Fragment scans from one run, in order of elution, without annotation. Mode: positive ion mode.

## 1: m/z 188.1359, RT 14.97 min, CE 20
# 质荷比 相对强度
84.081 1000

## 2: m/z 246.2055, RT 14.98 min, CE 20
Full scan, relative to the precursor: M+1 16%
# 质荷比 相对强度
88.076 214
246.206 1000

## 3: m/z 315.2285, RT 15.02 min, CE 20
# 质荷比 相对强度
315.231 1000

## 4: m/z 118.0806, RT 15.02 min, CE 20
# 质荷比 相对强度
118.086 1000

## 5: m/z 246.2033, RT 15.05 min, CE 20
# 质荷比 相对强度
246.205 1000

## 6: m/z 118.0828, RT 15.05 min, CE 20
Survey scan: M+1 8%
# 质荷比 相对强度
118.086 1000

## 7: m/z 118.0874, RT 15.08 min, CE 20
# 质荷比 相对强度
118.086 1000

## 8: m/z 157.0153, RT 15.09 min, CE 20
# 质荷比 相对强度
82.052 109
83.060 265
93.045 93
98.976 161
110.071 1000

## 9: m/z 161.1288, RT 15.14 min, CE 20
# 质荷比 相对强度
84.081 1000

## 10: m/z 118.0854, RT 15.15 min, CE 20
# 质荷比 相对强度
118.086 1000

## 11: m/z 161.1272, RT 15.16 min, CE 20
# 质荷比 相对强度
84.081 1000

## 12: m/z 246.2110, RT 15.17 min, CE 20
# 质荷比 相对强度
88.076 1000

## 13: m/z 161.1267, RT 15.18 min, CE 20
# 质荷比 相对强度
84.081 1000

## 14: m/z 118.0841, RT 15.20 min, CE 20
# 质荷比 相对强度
118.086 1000

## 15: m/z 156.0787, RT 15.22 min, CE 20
# 质荷比 相对强度
82.053 157
83.061 247
93.045 129
98.976 117
110.071 1000
156.075 115

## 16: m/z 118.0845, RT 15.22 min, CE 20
# 质荷比 相对强度
118.086 1000

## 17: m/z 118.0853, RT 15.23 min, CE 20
# 质荷比 相对强度
118.086 1000

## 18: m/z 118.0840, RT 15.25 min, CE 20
# 质荷比 相对强度
118.086 1000

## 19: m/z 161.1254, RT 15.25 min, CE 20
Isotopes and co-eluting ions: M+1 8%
# 质荷比 相对强度
84.081 1000
98.097 107
130.086 290

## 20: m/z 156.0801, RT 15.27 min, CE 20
# 质荷比 相对强度
82.053 121
83.060 263
98.975 119
110.071 1000

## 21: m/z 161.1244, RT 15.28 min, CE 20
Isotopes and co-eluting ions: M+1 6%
# 质荷比 相对强度
84.081 1000
98.096 118
130.085 308
161.127 79

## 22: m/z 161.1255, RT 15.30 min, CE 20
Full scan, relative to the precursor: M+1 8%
# 质荷比 相对强度
84.081 1000
98.096 96
130.086 246

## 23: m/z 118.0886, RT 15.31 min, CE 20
# 质荷比 相对强度
118.086 1000

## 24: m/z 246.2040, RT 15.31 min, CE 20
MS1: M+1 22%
# 质荷比 相对强度
246.204 1000

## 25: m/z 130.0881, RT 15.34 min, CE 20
# 质荷比 相对强度
84.081 1000

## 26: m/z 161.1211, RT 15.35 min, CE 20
# 质荷比 相对强度
84.081 1000
85.083 108
98.097 120
130.086 254

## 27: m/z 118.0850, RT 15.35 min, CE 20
# 质荷比 相对强度
118.086 1000

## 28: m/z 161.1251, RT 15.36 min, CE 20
# 质荷比 相对强度
84.081 1000
85.084 63
98.096 72
130.086 196
161.127 67

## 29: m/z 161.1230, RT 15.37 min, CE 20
# 质荷比 相对强度
67.054 76
84.081 1000
85.083 56
98.098 63
130.085 261

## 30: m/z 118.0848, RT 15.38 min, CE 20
# 质荷比 相对强度
118.086 1000

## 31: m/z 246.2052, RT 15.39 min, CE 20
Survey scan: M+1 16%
# 质荷比 相对强度
88.076 333
246.206 1000

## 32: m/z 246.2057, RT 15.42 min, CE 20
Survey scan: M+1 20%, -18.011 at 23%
# 质荷比 相对强度
88.076 312
246.205 1000

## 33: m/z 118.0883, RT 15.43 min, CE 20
# 质荷比 相对强度
118.086 1000

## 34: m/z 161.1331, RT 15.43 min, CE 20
# 质荷比 相对强度
84.081 1000
98.096 127
130.085 268

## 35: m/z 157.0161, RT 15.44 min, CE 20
# 质荷比 相对强度
83.060 209
93.045 148
98.976 254
110.071 1000

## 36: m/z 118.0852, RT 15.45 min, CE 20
# 质荷比 相对强度
118.086 1000

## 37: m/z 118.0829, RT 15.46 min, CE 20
# 质荷比 相对强度
118.086 1000

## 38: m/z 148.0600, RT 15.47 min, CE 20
# 质荷比 相对强度
84.044 1000

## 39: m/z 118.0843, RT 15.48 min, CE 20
# 质荷比 相对强度
118.086 1000

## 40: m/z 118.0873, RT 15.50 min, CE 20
# 质荷比 相对强度
118.086 1000

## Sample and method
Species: Homo sapiens
Mass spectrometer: Bruker Impact II QqTOF
Preparation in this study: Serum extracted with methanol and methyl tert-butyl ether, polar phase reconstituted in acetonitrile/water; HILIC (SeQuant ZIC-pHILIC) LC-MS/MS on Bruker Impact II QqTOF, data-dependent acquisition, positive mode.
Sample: method: HILIC; SeQuant ZIC-pHILIC Column; Bruker Impact II QqTOF; clinical group: compensated NAFLD-related cirrhosis; material: serum; chromatography: HILIC; SeQuant ZIC-pHILIC Column
Dataset: Cirrhosis-related metabolomics study
